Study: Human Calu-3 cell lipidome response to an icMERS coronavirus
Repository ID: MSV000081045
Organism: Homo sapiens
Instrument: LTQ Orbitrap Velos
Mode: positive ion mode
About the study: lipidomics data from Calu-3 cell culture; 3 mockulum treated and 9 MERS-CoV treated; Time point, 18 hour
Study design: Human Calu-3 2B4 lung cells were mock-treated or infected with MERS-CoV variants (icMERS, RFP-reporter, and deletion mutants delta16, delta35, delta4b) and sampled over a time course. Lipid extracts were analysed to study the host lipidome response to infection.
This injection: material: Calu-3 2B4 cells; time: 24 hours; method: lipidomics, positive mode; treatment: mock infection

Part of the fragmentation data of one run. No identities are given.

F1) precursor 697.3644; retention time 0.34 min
162.1214 85
220.9936 80
227.9901 86
286.8285 116
323.3146 999
324.2397 103
340.1223 116
343.0764 121
384.7615 88
398.1791 139
400.3153 90
406.2603 80
411.2397 121
438.4752 81
450.7051 101
534.5300 79
599.9356 88
616.0952 161
619.7319 87
644.5159 79
680.8604 227
682.6560 82
686.4396 84

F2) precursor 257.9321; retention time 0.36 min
101.1102 212
103.0961 181
115.0923 208
125.0327 128
127.9343 167
147.1540 155
148.9826 141
159.0575 120
169.0308 178
171.1979 360
192.1022 135
198.0253 300
200.0438 326
212.1808 350
213.1977 203
213.9712 147
215.1278 438
216.1408 582
216.9093 524
217.8346 265
221.8764 138
223.0616 577
232.2199 132
236.2663 125
239.1598 454
240.0987 999
240.9911 667

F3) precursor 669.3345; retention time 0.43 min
121.9405 144
139.1193 247
142.1614 134
144.1320 165
149.0240 145
295.2993 971
339.9531 189
355.7577 129
375.1857 201
387.2174 176
406.8962 228
468.7668 215
481.2283 500
485.1199 306
502.6718 494
534.5995 588
549.1708 252
570.6488 354
582.8188 174
583.9767 404
587.7321 209
596.3924 163
603.4010 241
606.1256 145
608.8057 272
612.9849 237
621.5012 368
624.3803 157
626.7245 275
627.6556 534
637.6820 552
646.6708 654
649.8834 147
651.3119 458
652.2630 999
657.4658 467

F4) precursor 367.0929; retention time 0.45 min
98.9805 43
117.1166 38
123.0888 59
129.0429 34
147.1141 58
159.1495 42
162.9498 32
185.9492 54
187.2032 48
191.2003 72
195.1543 42
201.2044 53
236.9150 51
248.9029 37
256.0875 80
257.1957 63
261.3144 39
264.8620 39
265.7525 45
280.0654 54
282.8301 47
284.2903 41
284.9518 70
295.1953 33
305.2491 62
306.9098 82
309.0137 999
313.3343 31
323.0203 39
324.8305 61
331.2680 55
337.3339 35
340.0434 349
347.3123 55
349.0845 282

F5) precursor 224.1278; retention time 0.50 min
59.0550 58
114.1467 305
143.1503 67
148.1310 188
161.1940 85
163.9565 96
165.0960 999
170.0766 66
180.1551 96
181.0263 132
183.0390 294
189.2195 238
196.0807 468
206.1248 974
207.1266 247

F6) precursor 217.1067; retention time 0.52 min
111.0589 248
121.0461 48
128.9453 57
155.0404 734
155.8922 142
157.1371 274
173.0270 999
175.9891 416
189.1441 45
199.0339 985
199.9308 113

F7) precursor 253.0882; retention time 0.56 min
81.0274 43
95.0550 63
111.0769 51
123.1103 37
125.0708 54
135.1267 61
138.0851 41
141.0979 54
146.9558 42
151.1824 105
152.9791 55
155.0728 45
165.1097 39
169.1745 81
174.9478 48
176.9337 118
179.1409 122
193.1654 213
194.0275 33
195.0412 90
196.1243 70
197.1608 43
210.9656 158
217.1456 170
225.1710 59
235.1188 999

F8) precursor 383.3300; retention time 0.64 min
95.1242 57
107.0106 69
110.9989 113
121.0168 59
149.0074 176
170.9165 76
191.0930 92
207.0300 80
215.1283 59
219.0636 95
239.1413 106
247.2186 485
257.1986 73
285.0322 59
286.8499 87
295.3219 93
296.9918 57
299.0480 122
300.9704 89
306.3105 65
309.2408 112
310.2013 129
311.3032 124
321.1205 95
322.8404 310
324.1190 83
324.8089 104
327.1471 228
337.2072 57
338.9342 129
341.0638 85
342.0132 66
346.8882 235
356.7826 57
365.1136 999
366.1081 207

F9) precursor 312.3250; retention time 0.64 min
107.9842 88
125.0852 110
135.1198 67
152.8242 87
158.0052 86
159.0937 49
166.1609 81
167.0907 91
167.9606 73
175.0366 183
175.8624 54
183.0961 61
186.0917 81
189.1891 48
195.1706 132
209.9982 99
214.0593 51
234.2624 154
239.1848 75
241.0966 54
242.1991 69
252.0102 440
256.1709 127
257.2690 332
267.2205 88
268.8776 107
269.9172 110
271.1719 155
271.8864 145
277.1525 84
282.3021 86
286.9023 74
288.8839 56
294.1164 999
295.2231 481
304.7186 247

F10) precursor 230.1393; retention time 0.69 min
71.0470 105
95.0259 59
99.0208 127
102.1144 82
132.1230 220
156.0918 53
168.9778 169
170.0814 640
185.0370 45
188.2016 551
189.0751 120
193.1337 98
198.1482 122
212.1884 629
213.2325 999

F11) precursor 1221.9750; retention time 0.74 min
929.6086 999
1108.3690 203
1167.8711 375
1177.8075 602
1180.5980 455
1187.2015 844
1203.9194 703

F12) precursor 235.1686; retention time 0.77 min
121.0272 37
128.9280 151
139.1200 171
147.1179 75
153.0169 129
159.0642 96
161.0645 171
163.1311 127
165.1374 136
169.0488 60
176.0402 239
177.2128 168
179.1176 526
186.9680 41
189.1046 111
191.0412 132
193.0331 234
205.0304 107
217.1922 999

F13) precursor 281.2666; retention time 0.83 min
85.0294 44
105.0440 65
109.1238 48
123.0368 46
129.0045 36
137.0993 41
139.0301 54
142.0854 61
147.1605 32
149.0647 76
151.1062 95
153.1170 59
154.9817 39
163.1830 46
167.1122 40
177.0560 86
179.1234 45
182.0989 40
183.1847 53
184.1439 69
218.1132 73
223.0819 67
235.2983 36
237.0181 36
237.9734 56
239.0336 89
240.0533 53
245.2887 94
246.2167 354
247.1916 454
247.8423 73
255.0097 36
263.1752 638
264.2212 999
265.2738 666
266.0760 100

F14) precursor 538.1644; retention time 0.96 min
281.1191 75
283.0272 149
299.1003 78
300.3315 39
301.0803 55
311.2122 68
332.1860 39
402.3509 32
415.0959 34
417.0836 53
440.0905 43
441.1141 50
448.0393 52
454.0169 48
464.9175 40
475.9566 78
477.8072 90
493.0458 50
493.9444 58
494.8967 85
496.8848 39
503.5417 120
504.4394 48
505.1726 291
509.9888 36
512.8947 56
520.2911 214
521.2271 999
522.2951 46

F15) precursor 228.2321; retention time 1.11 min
69.0378 147
73.9981 191
88.0159 247
99.9963 86
101.9577 103
109.8888 39
137.9152 170
154.0881 101
167.1663 121
168.0815 40
170.1855 170
171.9806 238
184.0781 109
187.0299 226
193.0668 619
196.0663 108
197.0730 87
210.1077 999
211.2255 614

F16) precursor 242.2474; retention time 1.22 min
57.0848 156
85.0990 102
97.0922 87
116.1312 56
123.1512 77
125.1548 62
135.0995 68
136.0739 159
144.9864 50
153.0739 144
162.8763 112
167.1746 198
171.1459 176
179.0990 91
182.1473 340
183.0871 36
183.9785 51
196.8185 128
197.9656 532
199.0596 319
200.2222 213
201.0276 267
214.2532 273
218.9934 133
224.2277 798
225.1750 999
225.7892 127

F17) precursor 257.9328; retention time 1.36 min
63.0212 91
126.0709 73
154.1917 87
155.0710 117
156.9798 37
158.1764 31
177.2160 48
180.9649 59
186.1920 40
215.9437 32
216.9512 697
217.9505 44
222.2337 252
223.1523 31
229.9220 55
235.1675 71
240.2791 682
241.2189 999
241.9367 139

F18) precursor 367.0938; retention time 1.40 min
117.1322 57
159.1606 58
199.1297 41
223.1635 37
241.2185 30
247.1417 80
284.8415 49
290.9762 55
307.1820 59
308.9714 999
323.1522 156
323.9408 38
326.9358 46
331.0448 126
336.8731 32
340.1251 381
349.2213 471
350.1717 101

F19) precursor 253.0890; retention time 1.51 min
59.0300 127
95.0920 46
103.0291 37
123.1384 152
125.0690 109
127.1297 66
128.9665 53
138.0453 182
149.0910 34
156.0010 43
163.0876 30
175.0753 71
177.0960 59
178.1856 112
189.1139 37
192.9908 120
194.0776 107
194.9960 248
197.1151 97
207.0141 113
211.0161 190
217.0818 330
235.1953 999

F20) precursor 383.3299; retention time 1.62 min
123.0657 219
135.0572 148
138.0928 149
139.0925 134
149.0523 87
157.1250 149
161.1789 81
191.1773 232
193.1359 139
211.0985 135
223.1225 76
237.1541 145
243.1103 196
244.0055 96
245.1992 113
247.3010 601
261.2207 72
271.2107 161
284.9459 106
295.1840 158
298.0481 73
298.9764 261
300.9980 91
311.1471 136
323.0941 784
324.0218 141
324.9623 328
327.2343 271
339.1414 79
340.0509 424
341.0866 163
342.6546 142
347.6627 148
356.2007 266
365.0950 999
366.0669 593

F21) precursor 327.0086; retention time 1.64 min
122.9651 36
132.9805 51
175.0743 51
221.1374 55
244.9193 37
250.9570 999
267.1398 109
283.1704 67
290.9570 79
309.0495 203
309.7129 76
318.2640 45

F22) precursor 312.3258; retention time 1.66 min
80.9381 31
106.0251 34
134.1626 65
145.0994 51
171.0932 98
172.1667 43
183.0446 81
189.0948 50
193.0145 39
212.0109 63
224.0619 55
226.9269 152
227.9306 37
230.1361 166
231.2657 40
235.1407 78
237.2147 86
238.1175 102
239.2442 82
252.0167 148
253.1852 587
254.2019 247
269.1017 61
270.2855 37
271.1521 209
283.3392 111
294.1367 999
295.1077 907

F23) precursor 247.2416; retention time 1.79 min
71.8962 73
81.0315 140
83.0244 31
107.1031 34
121.0732 349
124.0839 296
128.9411 121
135.1559 677
137.1405 38
139.0258 114
149.1653 570
151.0981 324
152.1892 47
163.1501 321
165.1484 545
169.1476 114
171.1375 89
177.1203 264
186.0809 123
187.2409 123
191.1470 285
201.2024 50
205.1518 204
206.0999 115
220.2122 40
229.1459 999
230.1500 345

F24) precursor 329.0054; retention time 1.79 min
137.0763 34
174.9930 217
177.0439 55
187.0262 125
209.1128 235
217.1911 34
227.2115 32
239.2619 33
244.8947 41
250.9728 824
253.0522 999
256.9342 60
269.1609 70
273.1310 56
284.9023 73
287.1757 58
287.9599 93
289.0700 59
293.8971 66
301.2900 57
311.2336 403
312.3527 104

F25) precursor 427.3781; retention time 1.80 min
85.0801 34
111.0079 110
129.0619 145
185.1136 80
203.0962 33
225.0992 33
267.7212 37
269.1897 999
287.2607 228
297.1281 51
315.2564 286
328.8793 40
343.0970 33
344.9175 63
351.1268 35
367.2051 37
368.1705 39
386.9556 32
409.0692 142
410.0793 88
421.1135 32

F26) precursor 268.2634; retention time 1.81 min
111.1530 32
115.1373 50
128.9973 47
142.1685 51
149.0690 44
156.1268 32
170.1167 47
198.1776 92
208.1714 43
211.1680 66
212.1023 68
222.2464 43
240.1631 79
250.2888 424
251.1775 999
251.8692 38
265.9384 41

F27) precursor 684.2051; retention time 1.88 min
207.0680 33
341.1137 139
355.2156 148
397.0124 31
413.1115 56
421.3393 39
429.1875 999
445.2592 102
491.1784 41
599.1397 53
608.3532 60
642.8458 51
647.2509 49
653.3888 72
657.8879 83
658.6657 45
666.2610 50

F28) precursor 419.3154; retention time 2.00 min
127.0493 537
148.9722 171
217.1370 94
240.9027 94
245.2662 163
253.2090 89
255.3141 96
257.0702 91
273.2376 80
274.9756 897
289.0650 238
293.1816 401
297.3012 240
308.9081 92
319.1159 185
331.1945 104
334.1320 109
334.9575 156
336.9124 169
340.1672 78
357.0839 85
358.8762 722
360.0314 445
360.9504 325
361.8187 107
365.0210 106
374.8751 999
376.9640 312
380.7224 89
384.2697 113
392.3536 100
393.1051 75
397.4015 149
401.0866 935
401.9827 421
403.0830 88

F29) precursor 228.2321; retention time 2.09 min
81.0173 73
99.0265 52
140.0580 59
152.1501 57
158.0807 77
164.9414 103
168.1741 55
169.0994 51
193.0981 615
210.1482 999
212.1732 159

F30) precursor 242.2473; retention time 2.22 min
71.0395 133
127.1258 89
140.1301 63
144.8492 42
156.9314 280
173.2156 70
181.9766 48
183.0019 87
184.0500 249
185.1177 67
196.1104 54
196.8446 118
198.0174 144
200.0638 76
207.1983 69
215.8620 50
224.1721 468
225.2005 999
226.1772 202

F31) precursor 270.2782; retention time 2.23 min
71.0093 40
86.0113 56
95.0980 34
120.0080 190
147.0739 42
177.1882 59
183.1967 33
184.8594 61
206.9666 245
211.0611 34
217.1978 120
225.9409 163
228.1151 43
234.0687 47
235.1518 392
240.1291 35
252.1284 999
253.1408 662

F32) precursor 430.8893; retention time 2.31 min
208.9546 117
210.8819 45
283.0527 30
290.9458 65
304.1931 45
319.0038 324
320.8964 999
341.0301 91
342.1479 137
343.1264 363
345.9605 45
349.0354 58
359.1399 33
371.1877 41
375.1587 51
385.3540 37
387.0438 69
401.2086 62
404.2396 34
413.0029 166

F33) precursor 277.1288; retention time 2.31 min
95.1116 115
135.1005 32
136.0435 42
149.9733 78
155.0836 41
163.1825 94
189.2173 77
191.0453 165
201.1926 141
203.1248 717
217.0517 172
219.1355 105
221.0891 110
233.0382 310
235.2769 46
236.0049 130
236.8827 112
241.2675 181
249.1278 36
259.1427 999
260.2593 37

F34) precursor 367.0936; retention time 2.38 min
94.9802 38
123.0683 34
151.1165 44
159.0828 40
164.9889 32
212.0800 36
247.2721 31
251.1767 37
260.0684 50
265.2063 61
281.0204 54
283.0216 96
307.0239 160
308.1418 39
309.0671 999
322.9882 111
325.9041 41
331.3701 130
337.8159 34
340.1066 486
349.2383 376

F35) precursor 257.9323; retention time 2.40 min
102.0359 77
109.1199 128
110.9197 47
128.0276 75
137.0335 153
150.1278 108
152.1387 254
158.8900 57
167.2031 141
172.9287 87
174.0797 244
188.2386 227
197.2368 192
198.0548 243
198.9212 246
211.2102 144
216.1998 309
216.9404 999
221.1599 340
222.1689 151
223.1721 297
234.9959 315
240.2063 415
241.0900 877

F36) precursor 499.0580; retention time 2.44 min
149.0031 68
213.2324 100
217.2371 142
235.1090 127
268.1038 248
299.1712 135
339.3136 50
351.2089 156
353.1738 210
366.0271 231
367.1786 278
384.0894 332
398.7687 156
401.2736 78
401.9950 173
411.3978 69
413.9435 425
416.8514 59
422.8334 103
430.9895 131
432.7615 104
437.3422 135
438.2813 121
438.9309 935
439.9143 69
440.7600 110
452.1458 77
452.8554 55
455.3278 411
456.0125 174
459.1786 72
460.8633 170
462.9424 96
473.1362 374
480.9307 999
482.1609 445

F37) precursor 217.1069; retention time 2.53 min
110.9395 206
128.9620 98
135.0055 99
143.0473 33
155.0385 784
157.0129 327
157.9031 109
158.9995 44
173.0096 931
175.1114 48
175.9025 999
188.9410 42
193.9763 62
199.0252 859
200.0236 105

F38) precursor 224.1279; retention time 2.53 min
91.0736 256
100.0234 55
112.0927 99
123.9665 42
148.1293 50
164.9758 408
168.0700 50
180.1766 102
188.1632 126
189.1223 148
195.0255 190
198.7945 33
206.1398 999
207.0956 96
207.7531 165

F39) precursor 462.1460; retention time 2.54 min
211.0782 38
290.1967 92
358.9388 41
382.3033 64
402.0114 69
402.8244 176
404.8900 40
418.1407 33
419.0897 44
420.8670 53
429.1352 58
433.9396 33
443.9815 107
445.1197 999
445.7494 30

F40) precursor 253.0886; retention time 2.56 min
59.0907 187
99.1301 39
165.1654 115
167.1657 54
175.1306 84
179.1366 112
193.1753 298
195.1856 111
197.1987 71
203.0522 35
207.2481 117
211.0322 68
235.1385 999
